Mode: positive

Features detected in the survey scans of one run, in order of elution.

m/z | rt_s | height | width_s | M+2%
426.383 | 997 | 6.8e1 | 13 | -
313.232 | 997 | 5.7e1 | 13 | -
542.549 | 997 | 4.0e1 | 3 | -
623.539 | 997 | 1.7e2 | 6 | -
643.530 | 997 | 1.3e2 | 9 | -
700.181 | 997 | 8.4e1 | 4 | -
554.431 | 997 | 6.8e1 | 3 | -
146.979 | 997 | 6.0e1 | 8 | -
702.184 | 997 | 5.7e1 | 4 | -
685.185 | 997 | 3.6e1 | 3 | -
451.379 | 998 | 1.7e2 | 4 | -
616.459 | 998 | 1.2e2 | 5 | -
540.525 | 998 | 1.1e2 | 4 | -
703.556 | 998 | 1.1e2 | 11 | -
742.614 | 998 | 7.6e1 | 13 | -
472.371 | 998 | 5.8e1 | 3 | -
458.351 | 998 | 5.1e1 | 9 | -
517.421 | 998 | 1.7e2 | 5 | -
605.523 | 998 | 1.6e2 | 11 | -
490.407 | 998 | 1.2e2 | 6 | -
439.381 | 998 | 1.1e2 | 7 | -
448.362 | 998 | 1.0e2 | 14 | -
486.387 | 998 | 8.2e1 | 7 | -
469.429 | 998 | 7.6e1 | 4 | -
772.604 | 998 | 5.3e1 | 5 | -
586.475 | 999 | 1.7e2 | 14 | -
577.503 | 999 | 1.5e2 | 5 | -
582.480 | 999 | 1.4e2 | 11 | -
626.531 | 999 | 1.4e2 | 5 | -
502.400 | 999 | 1.1e2 | 5 | -
434.353 | 999 | 6.3e1 | 7 | -
402.286 | 999 | 6.2e1 | 14 | -
523.475 | 1000 | 1.7e2 | 9 | -
609.542 | 1000 | 1.7e2 | 8 | -
450.386 | 1000 | 1.6e2 | 27 | -
468.387 | 1000 | 1.6e2 | 3 | -
641.525 | 1000 | 1.2e2 | 4 | -
673.550 | 1000 | 1.1e2 | 4 | -
460.364 | 1000 | 8.2e1 | 9 | -
483.367 | 1000 | 7.8e1 | 7 | -
